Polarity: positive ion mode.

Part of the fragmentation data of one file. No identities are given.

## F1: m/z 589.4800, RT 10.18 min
65.498 4.81 | 589.480 100.00

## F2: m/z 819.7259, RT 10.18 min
547.472 58.79 | 548.475 100.00 | 819.729 59.38

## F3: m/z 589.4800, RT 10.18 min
65.498 4.97 | 589.480 100.00

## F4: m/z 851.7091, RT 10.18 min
94.635 5.09 | 851.709 100.00

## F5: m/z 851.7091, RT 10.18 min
286.990 13.70 | 851.713 100.00

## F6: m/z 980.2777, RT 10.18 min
980.278 100.00

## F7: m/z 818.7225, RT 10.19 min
184.073 10.39 | 547.472 100.00 | 818.734 40.72

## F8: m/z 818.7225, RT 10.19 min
547.472 100.00 | 818.726 46.07

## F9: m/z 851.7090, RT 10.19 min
94.635 5.08 | 851.709 100.00

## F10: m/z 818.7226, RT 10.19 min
547.472 100.00 | 818.730 47.27

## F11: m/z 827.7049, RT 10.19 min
825.694 100.00 | 827.705 29.96

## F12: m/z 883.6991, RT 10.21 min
883.699 100.00

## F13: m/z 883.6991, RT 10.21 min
883.699 100.00

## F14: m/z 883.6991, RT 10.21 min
883.699 100.00

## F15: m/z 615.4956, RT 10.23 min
68.389 4.96 | 615.496 100.00

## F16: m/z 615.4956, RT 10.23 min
615.496 100.00

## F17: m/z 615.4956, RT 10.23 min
68.389 4.96 | 615.496 100.00

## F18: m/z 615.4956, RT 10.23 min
68.389 4.95 | 615.496 100.00

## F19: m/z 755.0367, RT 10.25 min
754.028 16.20 | 755.037 100.00

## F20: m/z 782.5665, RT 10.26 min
782.567 100.00

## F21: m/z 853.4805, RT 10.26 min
853.481 100.00

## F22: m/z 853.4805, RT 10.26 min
94.832 4.97 | 124.938 7.03 | 286.990 49.27 | 853.481 100.00

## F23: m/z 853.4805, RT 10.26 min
286.990 52.64 | 853.481 100.00

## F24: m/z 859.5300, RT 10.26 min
283.019 100.00 | 859.527 67.68

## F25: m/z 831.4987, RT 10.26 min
831.499 100.00

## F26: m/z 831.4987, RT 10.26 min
283.019 100.00 | 831.499 63.67

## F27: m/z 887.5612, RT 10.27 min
887.561 100.00

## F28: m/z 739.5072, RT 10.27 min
738.504 100.00 | 739.507 44.46

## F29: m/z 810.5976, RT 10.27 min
712.488 3.38 | 738.504 20.84 | 739.507 8.94 | 740.516 4.63 |
752.520 7.42 | 753.524 4.53 | 754.535 100.00 | 755.538 45.07 |
756.542 11.93 | 757.546 2.49 | 810.598 11.28

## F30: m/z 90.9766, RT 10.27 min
90.977 100.00

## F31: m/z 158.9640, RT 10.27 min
90.977 100.00 | 158.964 41.43

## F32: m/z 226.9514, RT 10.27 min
158.964 28.08 | 226.951 100.00

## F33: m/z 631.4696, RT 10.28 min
158.964 35.16 | 631.470 100.00

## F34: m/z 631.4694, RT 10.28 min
631.482 100.00

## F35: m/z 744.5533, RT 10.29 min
744.553 100.00

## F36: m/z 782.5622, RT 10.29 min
86.096 6.09 | 86.952 4.72 | 146.982 13.26 | 599.495 7.90 |
723.487 17.05 | 754.534 4.63 | 782.560 100.00

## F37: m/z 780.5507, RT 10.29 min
780.551 100.00

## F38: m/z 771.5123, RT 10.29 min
86.098 5.87 | 162.956 8.08 | 184.074 3.02 | 711.437 3.15 |
712.440 25.76 | 713.442 1.76 | 771.513 100.00

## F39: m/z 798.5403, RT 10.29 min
798.540 100.00

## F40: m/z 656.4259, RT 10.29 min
656.426 100.00

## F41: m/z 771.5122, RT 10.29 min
86.096 7.48 | 162.956 7.90 | 184.073 9.39 | 712.439 26.12 |
771.512 100.00

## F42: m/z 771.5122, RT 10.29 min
86.096 9.19 | 162.956 8.50 | 184.073 14.77 | 712.440 24.65 |
771.512 100.00

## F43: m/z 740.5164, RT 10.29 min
120.966 10.70 | 164.008 15.20 | 599.494 8.73 | 697.471 12.08 |
740.513 100.00

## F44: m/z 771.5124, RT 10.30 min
86.096 74.80 | 184.073 56.93 | 712.440 99.90 | 771.513 100.00

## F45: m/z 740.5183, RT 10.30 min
740.519 100.00

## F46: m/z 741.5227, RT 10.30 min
740.519 100.00 | 741.523 44.21

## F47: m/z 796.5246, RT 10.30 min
796.525 100.00

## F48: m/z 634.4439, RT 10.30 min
493.425 100.00 | 634.444 23.44

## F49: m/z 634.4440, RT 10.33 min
493.425 100.00 | 634.443 20.62

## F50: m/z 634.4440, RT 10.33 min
493.425 100.00 | 634.444 23.80

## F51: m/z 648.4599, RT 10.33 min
184.073 100.00 | 648.458 54.25

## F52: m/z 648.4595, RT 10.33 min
648.460 100.00

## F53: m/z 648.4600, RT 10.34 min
184.074 100.00 | 648.454 57.23

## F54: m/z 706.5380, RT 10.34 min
184.073 100.00 | 706.537 67.38

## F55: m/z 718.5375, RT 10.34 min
718.538 100.00

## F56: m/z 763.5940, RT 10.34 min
760.585 100.00 | 761.588 47.39 | 763.594 2.53

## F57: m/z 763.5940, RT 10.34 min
86.096 5.83 | 95.085 4.23 | 184.073 54.69 | 185.077 18.99 |
186.078 13.57 | 577.518 12.06 | 578.522 100.00 | 579.526 4.73 |
763.596 63.57

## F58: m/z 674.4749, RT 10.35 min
674.475 100.00

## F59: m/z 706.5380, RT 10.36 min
81.395 100.00 | 706.538 27.47

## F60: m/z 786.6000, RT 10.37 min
786.600 100.00
